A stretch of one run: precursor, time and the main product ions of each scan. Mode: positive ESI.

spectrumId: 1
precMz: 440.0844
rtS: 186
masses: [151.076, 194.165, 245.119, 273.124, 274.331, 281.808, 370.876]
heights: [100, 30, 27, 60, 8, 8, 29]

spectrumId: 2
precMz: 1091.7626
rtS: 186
masses: [164.071, 169.090, 171.068, 171.099, 172.111, 181.057, 384.023, 657.875, 739.801, 751.949, 808.993, 824.783, 962.481, 1011.915]
heights: [16, 24, 36, 100, 18, 23, 20, 19, 16, 13, 15, 13, 13, 17]

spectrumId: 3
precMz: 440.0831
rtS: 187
masses: [142.962, 143.027, 151.073, 152.077, 152.094, 269.128, 273.117, 274.120, 293.177, 341.233, 378.896, 398.796, 421.176, 438.248]
heights: [34, 27, 100, 38, 37, 11, 30, 33, 29, 34, 30, 21, 19, 27]

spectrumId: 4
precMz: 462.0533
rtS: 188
masses: [202.169, 241.104, 241.880, 261.323, 265.188, 330.676, 334.240, 337.172, 371.199, 405.208, 434.534]
heights: [57, 100, 77, 45, 89, 82, 32, 100, 91, 48, 73]

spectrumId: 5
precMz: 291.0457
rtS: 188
masses: [130.056, 134.981, 143.973, 147.029, 148.083, 160.070, 162.094, 187.024, 191.115, 222.983, 230.922, 237.888, 245.129, 273.122]
heights: [49, 62, 50, 52, 46, 43, 52, 42, 88, 42, 57, 60, 98, 100]

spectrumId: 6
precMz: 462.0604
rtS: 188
masses: [146.034, 191.036, 196.044, 250.902, 316.847, 316.893, 418.183, 438.332, 446.178]
heights: [69, 96, 60, 65, 100, 19, 86, 10, 60]

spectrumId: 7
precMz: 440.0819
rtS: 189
masses: [108.055, 151.038, 151.078, 152.080, 191.104, 232.962, 245.150, 246.129, 259.082, 273.115, 286.115, 381.196, 397.081, 437.243]
heights: [31, 37, 100, 27, 26, 31, 30, 30, 25, 39, 26, 30, 25, 38]

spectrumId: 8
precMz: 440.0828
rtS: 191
masses: [133.023, 140.027, 142.081, 148.071, 151.076, 151.104, 152.072, 153.045, 191.113, 245.127, 251.078, 273.126, 274.121, 368.871]
heights: [20, 22, 18, 19, 100, 19, 15, 15, 18, 17, 15, 30, 14, 16]

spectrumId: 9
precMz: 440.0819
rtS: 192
masses: [107.048, 118.896, 135.048, 151.076, 170.998, 191.118, 227.121, 245.125, 260.889, 273.123, 274.123, 297.885, 344.938, 437.229]
heights: [15, 13, 12, 100, 10, 11, 11, 18, 10, 25, 22, 11, 13, 14]

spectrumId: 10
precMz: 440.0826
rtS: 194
masses: [107.048, 151.001, 151.075, 152.080, 160.077, 191.116, 194.151, 217.105, 245.128, 246.131, 257.071, 273.124, 282.892, 321.030]
heights: [19, 11, 100, 24, 15, 17, 12, 13, 35, 19, 14, 34, 14, 13]

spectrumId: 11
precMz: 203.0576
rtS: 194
masses: [112.084, 130.066, 131.072, 138.967, 140.963, 159.068, 160.075, 173.094, 174.092, 184.915]
heights: [63, 39, 43, 47, 45, 100, 20, 40, 85, 12]

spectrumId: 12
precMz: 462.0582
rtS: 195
masses: [120.044, 129.011, 177.908, 211.092, 221.041, 243.008, 297.126, 321.872, 340.135, 423.388, 446.131, 446.180, 447.170, 460.257]
heights: [67, 54, 70, 41, 81, 76, 60, 51, 52, 54, 44, 100, 49, 81]

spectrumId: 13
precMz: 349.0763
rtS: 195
masses: [140.937, 201.067, 263.202, 330.785]
heights: [12, 86, 100, 60]

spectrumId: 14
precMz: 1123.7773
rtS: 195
masses: [96.082, 114.067, 142.176, 159.067, 164.987, 174.091, 175.092, 175.119, 176.097, 185.026, 199.051, 203.117, 204.118, 898.774]
heights: [11, 12, 11, 10, 10, 100, 17, 12, 32, 13, 10, 74, 23, 13]

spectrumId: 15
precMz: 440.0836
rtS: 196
masses: [105.031, 108.060, 124.146, 136.042, 148.073, 151.075, 152.079, 160.076, 176.909, 191.123, 245.125, 273.125, 274.129, 437.245]
heights: [6, 9, 9, 6, 7, 100, 17, 6, 8, 10, 42, 33, 8, 7]

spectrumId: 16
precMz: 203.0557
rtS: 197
masses: [101.950, 115.056, 119.968, 130.065, 131.074, 132.079, 140.985, 143.071, 144.078, 158.065, 159.065, 160.075, 174.093, 180.923]
heights: [49, 25, 22, 52, 66, 20, 32, 44, 16, 19, 48, 25, 100, 25]

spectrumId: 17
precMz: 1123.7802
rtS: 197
masses: [110.066, 135.004, 159.070, 173.854, 173.977, 174.091, 175.089, 184.234, 203.115, 203.166, 204.117, 823.589, 871.790, 944.001]
heights: [16, 16, 14, 17, 13, 100, 12, 12, 21, 15, 14, 12, 12, 24]

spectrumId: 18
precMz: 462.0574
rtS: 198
masses: [97.944, 129.129, 151.075, 167.111, 179.926, 212.967, 283.089, 316.216, 317.208, 323.320, 345.126, 357.232, 409.236, 447.180]
heights: [54, 55, 100, 54, 71, 63, 63, 52, 59, 54, 45, 46, 43, 67]

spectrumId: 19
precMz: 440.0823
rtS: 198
masses: [97.032, 106.024, 148.073, 151.076, 152.104, 153.077, 162.951, 171.083, 189.117, 191.117, 245.124, 273.124, 274.126, 313.211]
heights: [6, 6, 10, 100, 6, 6, 6, 6, 7, 7, 40, 26, 10, 8]

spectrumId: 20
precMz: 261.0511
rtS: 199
masses: [102.096, 107.049, 116.940, 124.037, 141.972, 151.074, 155.997, 160.968, 168.922, 171.120, 214.054, 227.043, 234.953]
heights: [62, 38, 55, 52, 55, 100, 40, 42, 20, 28, 33, 30, 29]

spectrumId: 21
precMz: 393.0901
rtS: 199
masses: [137.133, 150.022, 167.010, 192.916, 212.041, 244.920, 251.031, 260.105, 285.751, 308.912, 336.796, 378.117]
heights: [67, 84, 94, 73, 92, 82, 41, 51, 10, 67, 84, 100]

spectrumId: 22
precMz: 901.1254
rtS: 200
masses: [132.988, 198.824, 455.793, 461.680, 462.204, 463.195, 463.227, 561.770, 653.166, 679.505, 753.248, 757.789, 786.993, 842.141]
heights: [13, 13, 13, 14, 100, 18, 13, 12, 17, 14, 14, 13, 13, 14]

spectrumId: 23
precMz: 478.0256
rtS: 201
masses: [164.982, 189.022, 229.069, 280.940, 284.917, 308.901, 310.158, 332.804, 437.189, 462.249, 476.348]
heights: [80, 57, 63, 100, 64, 61, 63, 64, 57, 52, 45]

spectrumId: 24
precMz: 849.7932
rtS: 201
masses: [253.773, 373.826, 462.187, 525.843, 558.746, 563.952, 566.768, 584.012, 600.230, 644.705, 652.724, 669.081, 675.985, 766.030]
heights: [43, 31, 100, 37, 35, 33, 36, 34, 33, 34, 31, 43, 34, 35]

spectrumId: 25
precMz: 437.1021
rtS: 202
masses: [128.903, 138.983, 151.075, 152.081, 154.868, 189.101, 191.117, 192.775, 202.090, 245.127, 260.895, 273.122, 274.128, 326.999]
heights: [5, 5, 100, 11, 6, 5, 16, 5, 5, 30, 5, 60, 6, 5]

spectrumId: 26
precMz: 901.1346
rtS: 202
masses: [173.873, 254.842, 276.955, 365.142, 397.886, 439.298, 462.199, 463.199, 464.203, 554.933, 561.927, 597.849, 690.188, 704.827]
heights: [15, 15, 14, 11, 12, 13, 100, 36, 15, 13, 13, 11, 15, 12]

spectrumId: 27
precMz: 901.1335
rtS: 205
masses: [255.869, 267.816, 340.681, 374.160, 375.721, 409.977, 462.199, 463.200, 464.210, 546.841, 551.893, 587.792, 658.798, 748.127]
heights: [9, 11, 9, 9, 11, 9, 100, 47, 13, 11, 10, 13, 12, 9]

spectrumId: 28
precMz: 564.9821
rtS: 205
masses: [206.030, 255.754, 285.055, 295.062, 307.062, 321.073, 325.076, 337.073, 349.056, 365.096, 379.085, 393.096, 409.079, 529.140]
heights: [46, 50, 44, 49, 75, 49, 100, 47, 45, 46, 90, 48, 48, 68]

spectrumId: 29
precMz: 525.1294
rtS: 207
masses: [95.012, 120.084, 173.015, 228.043, 279.058, 328.094, 357.007, 368.871, 383.044, 432.139, 432.512, 443.194, 462.185, 475.848]
heights: [89, 86, 89, 80, 82, 82, 89, 80, 86, 100, 100, 98, 82, 84]

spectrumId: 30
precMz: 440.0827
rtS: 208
masses: [107.050, 108.057, 136.049, 151.076, 152.078, 191.117, 245.128, 246.132, 273.123, 274.124]
heights: [4, 5, 5, 100, 13, 15, 26, 10, 31, 8]

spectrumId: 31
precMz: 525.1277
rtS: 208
masses: [110.975, 151.068, 191.041, 229.066, 253.161, 255.049, 313.085, 351.057, 398.673, 415.100, 462.883, 463.187, 466.177, 489.239]
heights: [69, 63, 100, 77, 77, 75, 98, 81, 73, 75, 71, 88, 65, 71]

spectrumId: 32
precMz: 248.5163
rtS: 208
masses: [98.983, 105.033, 107.043, 120.038, 135.046, 137.983, 145.064, 150.931, 151.074, 178.020, 185.875, 202.025, 205.037, 216.030]
heights: [40, 25, 39, 42, 26, 40, 37, 44, 100, 29, 32, 25, 34, 34]

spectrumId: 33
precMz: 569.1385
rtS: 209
masses: [151.073, 154.952, 201.104, 238.948, 259.954, 273.126, 277.873, 278.095, 289.085, 368.451, 373.030, 449.316, 458.185, 461.078]
heights: [72, 98, 90, 100, 83, 93, 55, 67, 68, 58, 75, 75, 83, 75]

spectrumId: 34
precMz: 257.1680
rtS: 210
masses: [107.050, 116.966, 121.094, 123.115, 151.080, 151.109, 151.937, 152.084, 160.012, 162.051, 166.982, 195.913, 227.101, 245.069]
heights: [100, 45, 40, 42, 47, 40, 36, 48, 32, 38, 58, 48, 38, 37]

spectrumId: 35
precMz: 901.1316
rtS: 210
masses: [462.199, 463.201, 464.213, 622.780]
heights: [100, 34, 13, 4]

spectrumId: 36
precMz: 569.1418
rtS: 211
masses: [97.993, 117.962, 155.903, 213.109, 301.077, 352.755, 404.111, 462.202, 479.153, 480.967, 492.944, 496.162, 553.228, 563.990]
heights: [84, 80, 100, 88, 92, 88, 58, 90, 50, 60, 88, 50, 62, 50]

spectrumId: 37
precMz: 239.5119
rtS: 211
masses: [101.953, 105.035, 118.073, 125.957, 130.067, 135.088, 151.075, 160.007, 163.032, 178.905, 229.066]
heights: [18, 42, 39, 41, 38, 32, 100, 33, 27, 41, 38]

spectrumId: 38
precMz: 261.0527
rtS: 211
masses: [101.061, 107.043, 110.975, 118.915, 134.921, 134.977, 151.073, 153.065, 160.001, 178.030, 186.165, 194.085, 243.213, 254.963]
heights: [26, 29, 24, 22, 27, 24, 100, 27, 24, 27, 35, 27, 31, 25]

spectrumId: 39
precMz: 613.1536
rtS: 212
masses: [107.962, 239.278, 249.897, 252.990, 267.029, 269.134, 307.151, 328.927, 391.185, 448.118, 462.200, 463.183, 548.976, 610.386]
heights: [68, 74, 75, 62, 83, 100, 70, 70, 91, 81, 91, 68, 75, 74]

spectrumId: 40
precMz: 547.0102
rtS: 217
masses: [155.977, 228.073, 312.944, 317.198, 326.894, 339.203, 386.472, 416.853, 432.785, 439.081, 440.688, 461.847, 462.194, 463.218]
heights: [48, 28, 28, 39, 43, 42, 51, 31, 27, 43, 35, 30, 100, 45]

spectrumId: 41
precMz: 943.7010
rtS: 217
masses: [127.115, 264.919, 433.029, 462.195, 463.203, 611.733, 613.798, 625.635, 692.658, 694.891, 696.466, 823.658, 869.342, 879.960]
heights: [30, 38, 41, 100, 19, 28, 27, 20, 27, 38, 34, 30, 42, 27]

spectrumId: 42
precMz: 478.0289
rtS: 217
masses: [139.888, 151.075, 170.998, 264.754, 276.078, 305.083, 321.908, 328.094, 395.834, 448.177, 449.202, 461.167, 476.178, 476.321]
heights: [100, 53, 84, 37, 43, 29, 53, 80, 10, 69, 71, 55, 67, 45]

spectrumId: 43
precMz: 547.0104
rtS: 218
masses: [144.928, 195.910, 246.008, 264.000, 325.884, 331.067, 368.160, 377.425, 405.044, 408.416, 416.110, 424.130, 462.198, 463.201]
heights: [37, 43, 34, 28, 22, 23, 27, 24, 29, 27, 22, 23, 100, 43]

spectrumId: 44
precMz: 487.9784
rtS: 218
masses: [147.065, 240.039, 263.141, 269.121, 285.045, 295.058, 297.057, 346.885, 379.043, 380.123, 410.837, 424.130, 427.078, 466.280]
heights: [30, 28, 28, 32, 35, 48, 28, 28, 35, 43, 36, 100, 39, 38]

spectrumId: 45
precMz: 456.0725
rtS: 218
masses: [98.127, 135.041, 136.056, 151.075, 152.074, 160.973, 189.103, 190.077, 242.980, 271.887, 273.133, 289.122, 328.092, 346.152]
heights: [34, 35, 37, 63, 38, 30, 100, 34, 35, 37, 65, 37, 31, 32]

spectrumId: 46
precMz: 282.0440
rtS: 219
masses: [107.051, 115.056, 152.060, 175.083, 178.076, 179.083, 189.063, 192.078, 199.075, 212.082, 221.096, 223.077, 250.060, 277.080]
heights: [93, 64, 83, 76, 93, 66, 100, 67, 99, 72, 69, 97, 66, 95]

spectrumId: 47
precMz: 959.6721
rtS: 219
masses: [382.873, 440.441, 451.990, 462.189, 463.198, 540.776, 610.106, 701.865, 708.588, 714.918, 722.681, 839.735, 884.269, 940.362]
heights: [26, 25, 26, 100, 39, 28, 21, 25, 23, 29, 21, 22, 22, 23]

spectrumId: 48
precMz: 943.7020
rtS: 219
masses: [241.107, 279.145, 416.081, 422.034, 424.478, 426.354, 462.199, 463.185, 463.251, 479.062, 507.796, 565.248, 593.709, 717.741]
heights: [37, 28, 32, 34, 38, 44, 100, 54, 43, 36, 28, 34, 30, 31]

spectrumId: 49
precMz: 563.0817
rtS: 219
masses: [188.076, 213.089, 223.058, 309.139, 335.144, 336.135, 336.160, 337.157, 341.134, 420.184, 520.208, 531.226, 533.217, 534.222]
heights: [44, 49, 46, 58, 72, 46, 44, 44, 64, 46, 74, 48, 100, 68]

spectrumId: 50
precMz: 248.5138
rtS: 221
masses: [99.114, 118.063, 135.044, 151.075, 158.806, 160.006, 193.987, 196.030, 201.996, 204.033, 206.983, 227.250, 246.030, 246.058]
heights: [25, 30, 22, 100, 22, 33, 22, 21, 22, 22, 25, 24, 21, 22]

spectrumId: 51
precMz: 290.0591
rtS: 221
masses: [101.065, 136.989, 141.065, 146.118, 151.074, 152.082, 160.078, 173.076, 183.036, 191.113, 242.090, 245.127, 273.121, 274.142]
heights: [32, 27, 29, 34, 67, 28, 30, 30, 32, 30, 28, 84, 100, 30]

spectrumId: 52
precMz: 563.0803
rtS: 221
masses: [151.078, 261.819, 266.113, 279.118, 291.159, 302.121, 319.338, 320.125, 440.157, 462.183, 464.228, 497.102, 520.217, 524.666]
heights: [46, 39, 35, 42, 53, 35, 46, 35, 33, 100, 43, 40, 35, 35]

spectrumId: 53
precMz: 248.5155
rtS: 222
masses: [107.051, 108.052, 109.060, 136.049, 151.073, 158.085, 163.997, 170.958, 173.073, 183.012, 193.024, 196.031, 205.996, 228.046]
heights: [46, 24, 26, 30, 100, 27, 31, 30, 26, 27, 26, 27, 23, 32]

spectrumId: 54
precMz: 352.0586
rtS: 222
masses: [133.057, 148.069, 159.069, 159.984, 160.071, 172.074, 174.090, 189.099, 190.093, 217.095, 235.103, 283.076, 292.768, 308.873]
heights: [21, 17, 18, 27, 58, 26, 16, 35, 14, 100, 15, 17, 23, 22]

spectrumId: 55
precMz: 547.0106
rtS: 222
masses: [115.967, 151.077, 168.046, 200.881, 246.020, 438.784, 442.005, 447.159, 462.116, 462.194, 464.209, 467.518, 518.176, 527.830]
heights: [18, 23, 18, 19, 27, 21, 24, 26, 19, 100, 19, 24, 21, 21]

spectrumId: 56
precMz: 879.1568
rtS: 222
masses: [151.076, 274.150, 277.143, 354.743, 365.001, 440.230, 457.175, 462.204, 463.189, 463.225, 530.023, 668.252, 675.992, 816.960]
heights: [100, 42, 45, 45, 42, 100, 44, 76, 65, 49, 45, 46, 41, 41]

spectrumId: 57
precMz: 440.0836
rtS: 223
masses: [107.050, 151.076, 152.078, 191.117, 245.129, 246.131, 273.123]
heights: [5, 100, 8, 9, 24, 6, 26]

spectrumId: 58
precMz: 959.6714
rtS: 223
masses: [277.216, 292.918, 333.095, 462.207, 474.083, 478.174, 488.121, 608.740, 625.724, 686.908, 809.055, 810.034, 818.007, 837.780]
heights: [34, 18, 23, 100, 23, 18, 22, 17, 27, 23, 21, 19, 24, 24]

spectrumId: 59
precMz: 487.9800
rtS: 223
masses: [125.057, 134.058, 135.062, 201.934, 212.014, 270.066, 273.982, 295.047, 297.067, 298.069, 299.067, 352.953, 410.119, 424.128]
heights: [50, 48, 51, 42, 87, 42, 64, 92, 68, 56, 52, 50, 42, 100]

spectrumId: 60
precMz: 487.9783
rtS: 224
masses: [108.931, 212.014, 213.013, 263.134, 269.023, 295.047, 297.063, 380.107, 392.962, 408.122, 423.679, 424.130, 425.131, 486.000]
heights: [29, 41, 39, 25, 23, 48, 34, 29, 25, 38, 26, 100, 34, 26]

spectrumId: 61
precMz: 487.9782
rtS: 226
masses: [123.077, 149.107, 205.086, 212.014, 238.103, 259.108, 295.049, 296.056, 380.094, 387.043, 397.113, 424.126, 425.132, 426.126]
heights: [18, 16, 16, 24, 17, 15, 43, 16, 21, 23, 17, 100, 49, 19]

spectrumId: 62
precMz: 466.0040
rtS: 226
masses: [102.093, 112.072, 154.096, 190.031, 192.030, 218.025, 219.029, 273.069, 273.932, 305.229, 327.683, 354.949, 402.139, 460.915]
heights: [30, 10, 10, 100, 16, 28, 11, 31, 10, 12, 11, 9, 10, 10]

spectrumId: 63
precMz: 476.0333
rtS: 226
masses: [151.074, 179.969, 213.096, 287.037, 294.121, 295.105, 295.132, 295.201, 313.108, 314.124, 338.137, 396.906, 431.717, 473.246]
heights: [33, 38, 54, 48, 100, 41, 57, 30, 28, 48, 30, 33, 43, 30]

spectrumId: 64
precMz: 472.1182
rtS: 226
masses: [145.023, 147.955, 151.072, 192.021, 197.986, 213.103, 219.938, 245.122, 294.115, 334.964, 338.884, 385.326, 458.167, 469.284]
heights: [37, 48, 43, 47, 41, 100, 30, 40, 36, 34, 43, 38, 32, 43]

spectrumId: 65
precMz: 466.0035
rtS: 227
masses: [102.092, 114.035, 147.063, 151.071, 162.035, 168.116, 190.034, 194.987, 218.025, 220.030, 273.060, 274.067, 317.701, 319.080]
heights: [20, 16, 18, 16, 17, 18, 100, 16, 30, 16, 24, 16, 19, 17]

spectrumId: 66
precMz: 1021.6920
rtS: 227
masses: [100.995, 158.962, 424.121, 521.944, 555.003, 582.857, 728.014, 774.747, 860.339, 876.003, 897.361, 909.589, 943.993, 944.997]
heights: [39, 32, 39, 32, 38, 30, 32, 57, 38, 31, 32, 30, 100, 52]

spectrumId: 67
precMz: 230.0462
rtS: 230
masses: [97.132, 99.131, 101.039, 112.999, 120.047, 146.058, 147.070, 147.955, 156.042, 159.029, 162.053, 162.096, 174.054, 175.057]
heights: [22, 19, 22, 15, 22, 41, 25, 20, 23, 20, 20, 18, 100, 24]

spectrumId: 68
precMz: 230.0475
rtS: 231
masses: [96.117, 106.065, 120.044, 122.982, 123.053, 128.049, 130.037, 146.022, 146.055, 156.039, 161.805, 162.055, 174.054, 175.057]
heights: [19, 18, 72, 18, 24, 60, 27, 17, 40, 28, 23, 25, 100, 17]

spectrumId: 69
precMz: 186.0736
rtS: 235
masses: [101.951, 114.031, 128.059, 132.175, 152.952]
heights: [100, 5, 44, 5, 57]

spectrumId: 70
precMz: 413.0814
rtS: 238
masses: [100.075, 139.059, 200.075, 209.038, 227.070, 228.076, 241.087, 242.087, 268.095, 269.079, 270.095, 320.093, 326.135, 327.139]
heights: [16, 12, 12, 11, 100, 21, 43, 16, 24, 43, 14, 11, 83, 18]

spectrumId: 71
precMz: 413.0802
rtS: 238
masses: [101.935, 157.078, 185.096, 199.075, 227.069, 228.079, 241.086, 242.092, 268.098, 269.079, 270.084, 295.198, 326.140, 327.143]
heights: [12, 12, 10, 11, 100, 13, 45, 14, 26, 63, 29, 10, 32, 10]

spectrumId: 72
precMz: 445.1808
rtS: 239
masses: [107.968, 112.076, 184.142, 190.024, 191.115, 211.147, 221.164, 239.084, 296.236, 298.992, 315.661, 332.236, 333.238, 333.334]
heights: [30, 100, 29, 24, 23, 55, 58, 23, 25, 22, 25, 35, 24, 22]

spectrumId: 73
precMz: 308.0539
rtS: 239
masses: [142.024, 146.061, 153.978, 161.054, 173.047, 191.055, 192.063, 203.056, 205.070, 206.081, 207.085, 224.833, 232.862, 291.146]
heights: [43, 43, 41, 34, 45, 75, 45, 43, 44, 100, 52, 48, 39, 37]

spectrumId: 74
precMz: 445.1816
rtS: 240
masses: [112.075, 112.882, 117.104, 181.934, 183.146, 211.137, 216.935, 221.162, 228.176, 229.181, 296.226, 297.246, 325.246, 332.226]
heights: [100, 41, 42, 41, 78, 47, 42, 41, 50, 52, 47, 41, 46, 98]

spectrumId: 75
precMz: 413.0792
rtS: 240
masses: [153.837, 189.052, 226.932, 227.071, 228.074, 234.145, 241.082, 253.009, 267.967, 282.108, 283.097, 326.137, 326.880, 327.175]
heights: [33, 36, 38, 100, 47, 33, 60, 34, 44, 39, 37, 97, 34, 36]

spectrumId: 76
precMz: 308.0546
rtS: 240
masses: [108.044, 145.057, 163.060, 166.045, 174.054, 175.071, 190.050, 191.055, 204.067, 205.072, 206.080, 222.143, 225.911, 290.134]
heights: [43, 50, 45, 42, 63, 39, 40, 46, 77, 100, 61, 41, 49, 42]

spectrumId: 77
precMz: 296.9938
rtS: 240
masses: [156.069, 179.066, 180.061, 182.052, 182.915, 186.926, 211.063, 229.056, 236.056, 253.067, 253.110, 264.049, 267.034, 268.039]
heights: [44, 39, 40, 34, 42, 46, 38, 39, 100, 67, 40, 46, 80, 37]

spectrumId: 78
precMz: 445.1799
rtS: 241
masses: [112.076, 149.095, 171.060, 183.142, 185.161, 191.033, 211.144, 221.164, 222.172, 228.166, 296.233, 324.226, 332.225, 391.028]
heights: [92, 41, 35, 54, 34, 34, 69, 87, 39, 60, 63, 37, 100, 39]

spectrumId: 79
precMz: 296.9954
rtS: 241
masses: [144.077, 180.071, 184.064, 201.066, 202.067, 208.065, 211.048, 236.055, 253.068, 256.095, 267.036, 280.073, 281.057, 282.065]
heights: [50, 53, 51, 94, 49, 100, 48, 95, 76, 48, 55, 47, 73, 90]

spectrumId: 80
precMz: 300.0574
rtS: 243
masses: [117.072, 142.065, 143.073, 144.081, 145.084, 157.078, 165.133, 255.083, 256.100, 257.102, 269.106, 270.111, 271.123, 272.125]
heights: [22, 21, 27, 92, 21, 74, 16, 16, 100, 26, 28, 17, 56, 36]

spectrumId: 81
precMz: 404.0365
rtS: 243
masses: [99.069, 99.975, 175.040, 196.086, 208.986, 221.064, 251.069, 252.070, 261.059, 278.084, 279.066, 318.063, 326.358, 336.123]
heights: [28, 15, 20, 15, 14, 15, 100, 34, 15, 27, 23, 17, 19, 87]

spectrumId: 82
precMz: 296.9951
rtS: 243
masses: [101.127, 130.060, 143.079, 144.079, 157.078, 160.925, 175.169, 183.052, 208.063, 255.091, 256.099, 268.095, 269.105, 271.121]
heights: [21, 32, 19, 100, 42, 18, 18, 27, 33, 36, 98, 24, 35, 41]

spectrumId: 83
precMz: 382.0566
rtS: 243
masses: [124.152, 128.064, 133.901, 146.023, 147.061, 148.076, 156.084, 162.954, 189.099, 191.126, 218.090, 243.946, 251.056, 355.137]
heights: [53, 44, 34, 100, 44, 42, 41, 38, 59, 44, 34, 34, 44, 35]

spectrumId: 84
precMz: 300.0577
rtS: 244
masses: [117.071, 144.080, 145.084, 155.059, 157.076, 157.140, 185.026, 195.131, 228.943, 256.099, 257.106, 269.106, 271.122, 272.124]
heights: [19, 77, 15, 19, 45, 14, 13, 13, 16, 100, 29, 41, 58, 17]

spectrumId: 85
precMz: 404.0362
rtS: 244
masses: [99.069, 133.032, 165.067, 192.944, 195.031, 214.935, 225.914, 251.070, 278.082, 279.029, 279.065, 313.102, 336.124, 337.120]
heights: [47, 20, 21, 20, 20, 20, 22, 100, 38, 20, 40, 25, 97, 38]

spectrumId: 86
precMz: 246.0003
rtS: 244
masses: [105.049, 143.849, 160.047, 172.111, 178.052, 184.034, 188.034, 194.118, 203.064, 212.024, 214.159, 216.029, 231.053, 232.052]
heights: [29, 43, 25, 30, 33, 45, 70, 29, 28, 28, 29, 78, 100, 31]

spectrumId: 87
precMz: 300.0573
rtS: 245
masses: [122.107, 131.049, 143.079, 144.080, 145.057, 157.073, 194.900, 245.949, 254.274, 255.080, 256.100, 269.103, 270.113, 271.128]
heights: [23, 23, 21, 28, 21, 23, 22, 24, 24, 23, 100, 57, 43, 34]

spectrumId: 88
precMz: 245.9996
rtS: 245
masses: [125.868, 131.011, 160.042, 162.028, 163.007, 164.030, 172.858, 173.117, 188.033, 202.070, 203.084, 216.031, 231.054, 244.129]
heights: [10, 27, 25, 20, 14, 21, 22, 21, 41, 16, 20, 100, 80, 32]

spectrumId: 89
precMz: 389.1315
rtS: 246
masses: [98.973, 149.024, 165.049, 179.102, 184.093, 191.140, 250.067, 255.112, 272.942, 284.927, 324.115, 332.198, 386.284, 387.263]
heights: [27, 100, 36, 28, 39, 41, 37, 25, 30, 37, 23, 33, 30, 36]

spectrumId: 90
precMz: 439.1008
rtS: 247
masses: [148.075, 158.065, 160.074, 174.089, 182.055, 189.106, 191.117, 217.095, 218.100, 222.894, 269.964, 288.138, 288.171, 289.170]
heights: [23, 18, 41, 18, 17, 18, 50, 100, 24, 17, 17, 17, 98, 19]

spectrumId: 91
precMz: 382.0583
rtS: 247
masses: [131.072, 135.060, 146.021, 146.057, 147.027, 158.060, 160.075, 174.091, 189.104, 189.931, 217.097, 315.859, 336.142, 354.147]
heights: [26, 22, 100, 28, 23, 27, 53, 30, 40, 26, 64, 24, 27, 34]

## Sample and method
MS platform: maXis
Preparation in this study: Compounds diluted from 10 mM DMSO stock to 10 µM in methanol; Kinetex C18 column, 7 min water-acetonitrile gradient with 0.1% formic acid; maXis qTOF, positive ESI, data-dependent MS/MS.
Run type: standard
Material: natural product library compound MLS001075556
Method: Bruker maXis qTOF, positive ESI, C18 reversed phase LC-MS/MS
Project: NIH Natural Products Library
